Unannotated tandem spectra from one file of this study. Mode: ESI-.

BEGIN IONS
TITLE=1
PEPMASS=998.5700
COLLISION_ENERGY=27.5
71.330 100
218.012 69
581.427 63
246.025 62
111.382 59
85.772 56
198.649 56
104.407 54
131.564 53
71.471 53
END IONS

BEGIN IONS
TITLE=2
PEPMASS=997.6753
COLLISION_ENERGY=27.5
997.675 100
487.343 95
488.348 9
END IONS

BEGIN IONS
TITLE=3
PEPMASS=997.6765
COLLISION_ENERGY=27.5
997.675 100
487.343 87
96.960 12
488.346 9
END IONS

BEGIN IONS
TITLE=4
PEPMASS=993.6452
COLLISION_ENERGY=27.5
485.328 100
993.644 97
486.331 12
439.322 9
487.340 6
391.299 5
END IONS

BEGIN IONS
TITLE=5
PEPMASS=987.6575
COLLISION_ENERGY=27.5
501.323 100
502.326 8
END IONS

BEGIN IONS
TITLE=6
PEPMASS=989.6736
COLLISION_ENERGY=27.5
485.327 100
503.338 46
486.331 9
504.341 4
END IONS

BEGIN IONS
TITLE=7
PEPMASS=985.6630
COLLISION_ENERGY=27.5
471.348 100
472.352 8
END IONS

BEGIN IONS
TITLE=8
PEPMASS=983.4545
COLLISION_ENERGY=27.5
96.960 100
78.959 7
79.957 6
END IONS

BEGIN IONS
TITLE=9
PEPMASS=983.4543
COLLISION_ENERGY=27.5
96.960 100
78.959 6
79.957 6
END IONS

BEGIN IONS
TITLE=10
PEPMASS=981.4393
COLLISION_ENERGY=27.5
96.960 100
78.959 6
79.957 6
END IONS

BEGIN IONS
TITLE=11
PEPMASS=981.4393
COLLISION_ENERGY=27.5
96.960 100
78.959 6
79.957 6
END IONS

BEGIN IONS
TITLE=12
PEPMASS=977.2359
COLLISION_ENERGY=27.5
119.050 100
471.130 73
145.030 63
163.040 46
307.083 30
117.035 15
472.133 5
300.999 4
END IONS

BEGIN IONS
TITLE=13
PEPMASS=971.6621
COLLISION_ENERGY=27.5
485.327 100
439.322 35
486.331 8
END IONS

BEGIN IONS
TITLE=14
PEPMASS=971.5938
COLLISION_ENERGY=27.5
485.328 100
519.334 20
451.255 11
486.331 8
407.296 5
73.029 5
501.323 4
END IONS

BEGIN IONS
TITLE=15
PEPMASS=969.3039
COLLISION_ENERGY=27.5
271.046 100
521.203 81
211.025 65
169.014 38
285.041 32
331.067 30
125.025 25
168.007 14
522.207 9
447.095 6
107.014 5
123.009 4
END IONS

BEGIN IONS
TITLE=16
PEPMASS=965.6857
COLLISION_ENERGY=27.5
471.348 100
965.686 96
472.352 9
END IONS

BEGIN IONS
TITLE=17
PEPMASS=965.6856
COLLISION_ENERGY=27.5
965.686 100
471.348 94
472.352 9
96.960 7
END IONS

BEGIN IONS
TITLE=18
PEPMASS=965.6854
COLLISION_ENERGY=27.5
965.685 100
471.348 96
472.352 9
END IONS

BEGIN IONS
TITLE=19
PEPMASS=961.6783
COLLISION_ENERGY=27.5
473.328 100
487.343 80
474.331 13
488.347 8
END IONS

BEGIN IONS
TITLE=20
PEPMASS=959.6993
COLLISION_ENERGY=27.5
471.348 100
472.352 10
END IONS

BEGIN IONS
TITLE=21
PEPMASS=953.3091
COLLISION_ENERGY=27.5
271.046 100
521.203 83
211.025 63
169.014 37
331.067 32
300.999 31
125.025 25
302.002 14
168.007 13
522.206 9
303.004 8
123.009 5
272.050 4
END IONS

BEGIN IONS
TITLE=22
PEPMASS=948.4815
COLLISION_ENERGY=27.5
471.349 100
472.353 97
473.357 66
474.357 38
96.960 25
66.911 15
128.871 14
195.965 13
END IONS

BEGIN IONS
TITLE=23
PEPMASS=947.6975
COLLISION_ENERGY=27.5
487.343 100
488.347 11
END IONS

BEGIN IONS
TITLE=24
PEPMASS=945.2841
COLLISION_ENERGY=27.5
300.999 100
302.002 5
END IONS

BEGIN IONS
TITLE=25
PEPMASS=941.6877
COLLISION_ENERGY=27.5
471.348 100
472.352 10
END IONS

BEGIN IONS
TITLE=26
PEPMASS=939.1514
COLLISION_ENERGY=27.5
305.070 100
96.960 65
225.113 22
306.073 5
END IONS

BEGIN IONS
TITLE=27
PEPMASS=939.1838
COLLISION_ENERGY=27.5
491.084 100
329.031 59
314.007 27
523.219 25
313.000 19
298.984 15
524.222 15
492.088 11
169.014 10
328.023 10
125.025 8
413.146 8
285.005 8
123.009 7
END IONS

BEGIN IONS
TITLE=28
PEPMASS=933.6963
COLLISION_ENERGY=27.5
455.353 100
933.696 89
456.357 10
END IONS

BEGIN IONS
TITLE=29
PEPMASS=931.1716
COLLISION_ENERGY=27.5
285.041 100
447.093 39
286.044 7
END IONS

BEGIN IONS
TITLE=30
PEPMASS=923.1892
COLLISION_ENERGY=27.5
285.041 100
417.083 42
286.044 7
133.030 6
418.088 4
END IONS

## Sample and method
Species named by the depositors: Punica granatum
Acquired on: Q Exactive
Data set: Reference metabolome of Punica granatum, several tissues, redundant spectra removed
